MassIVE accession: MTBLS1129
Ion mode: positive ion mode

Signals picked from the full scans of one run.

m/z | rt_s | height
456.218 | 389 | 3.0e3
332.615 | 389 | 2.9e3
426.566 | 389 | 1.6e4
260.658 | 389 | 8.4e3
290.640 | 389 | 5.9e3
578.277 | 389 | 4.2e3
606.558 | 389 | 3.1e3
448.339 | 390 | 6.8e3
606.552 | 390 | 3.0e3
562.244 | 390 | 1.3e4
476.372 | 390 | 4.0e3
354.288 | 390 | 3.3e3
530.324 | 390 | 1.3e4
321.214 | 391 | 1.9e4
198.941 | 391 | 1.4e4
188.920 | 391 | 1.3e4
338.344 | 391 | 1.1e4
101.951 | 391 | 1.0e4
231.910 | 391 | 9.0e3
151.035 | 391 | 6.4e3
177.113 | 391 | 2.8e3
594.354 | 391 | 7.4e3
400.304 | 391 | 5.9e3
564.293 | 391 | 3.3e3
637.264 | 391 | 3.7e3
621.294 | 391 | 3.5e3
563.248 | 391 | 2.9e3
305.662 | 392 | 7.7e3
548.371 | 392 | 5.4e3
472.362 | 392 | 3.5e3
363.319 | 392 | 4.1e3
510.355 | 392 | 1.1e4
300.991 | 392 | 8.0e3
406.266 | 393 | 9.7e3
301.140 | 393 | 7.7e3
272.936 | 393 | 5.9e3
399.176 | 393 | 7.3e3
574.311 | 393 | 8.8e3
371.100 | 393 | 3.6e3
354.283 | 393 | 3.2e3
355.068 | 393 | 3.0e3
411.094 | 394 | 2.3e4
272.933 | 394 | 6.5e3
790.554 | 394 | 3.6e3
261.130 | 394 | 3.1e3
273.914 | 395 | 3.5e3
231.907 | 395 | 3.9e3
257.979 | 395 | 3.0e3
326.378 | 397 | 3.7e3
486.295 | 397 | 1.1e4
251.636 | 397 | 8.8e3
82.014 | 397 | 3.3e3
354.288 | 397 | 3.1e3
824.534 | 397 | 3.0e3
502.261 | 397 | 7.1e3
459.218 | 397 | 7.1e3
355.367 | 398 | 1.3e4
184.003 | 398 | 8.7e3
273.667 | 398 | 6.6e3
570.353 | 398 | 3.4e3
530.361 | 398 | 3.3e3
506.359 | 399 | 1.3e4
780.511 | 399 | 6.4e3
272.936 | 399 | 6.3e3
218.151 | 399 | 3.0e3
414.357 | 399 | 9.0e3
125.086 | 399 | 4.9e3
440.412 | 399 | 4.4e3
358.367 | 399 | 1.6e4
385.379 | 399 | 7.0e3
293.661 | 399 | 6.7e3
324.327 | 399 | 6.3e3
297.240 | 399 | 4.9e3
468.309 | 399 | 1.0e4
282.903 | 399 | 4.4e3
341.266 | 399 | 3.7e3
169.045 | 400 | 3.7e3
82.015 | 400 | 3.4e3
736.482 | 400 | 8.1e3
790.564 | 401 | 3.1e3
274.653 | 401 | 5.7e3
368.353 | 401 | 5.0e3
737.484 | 401 | 2.9e3
274.656 | 401 | 6.2e3
391.244 | 401 | 4.8e3
506.322 | 402 | 6.4e3
722.505 | 402 | 3.5e3
692.456 | 402 | 7.4e3
151.096 | 402 | 7.1e3
267.250 | 402 | 4.4e3
350.325 | 403 | 1.7e4
349.294 | 403 | 1.7e4
343.223 | 403 | 7.6e3
394.350 | 403 | 3.3e3
389.222 | 403 | 2.9e3
345.195 | 403 | 3.6e3
311.277 | 403 | 3.4e3
231.907 | 403 | 3.8e3
228.233 | 404 | 2.0e4
125.086 | 404 | 5.0e3
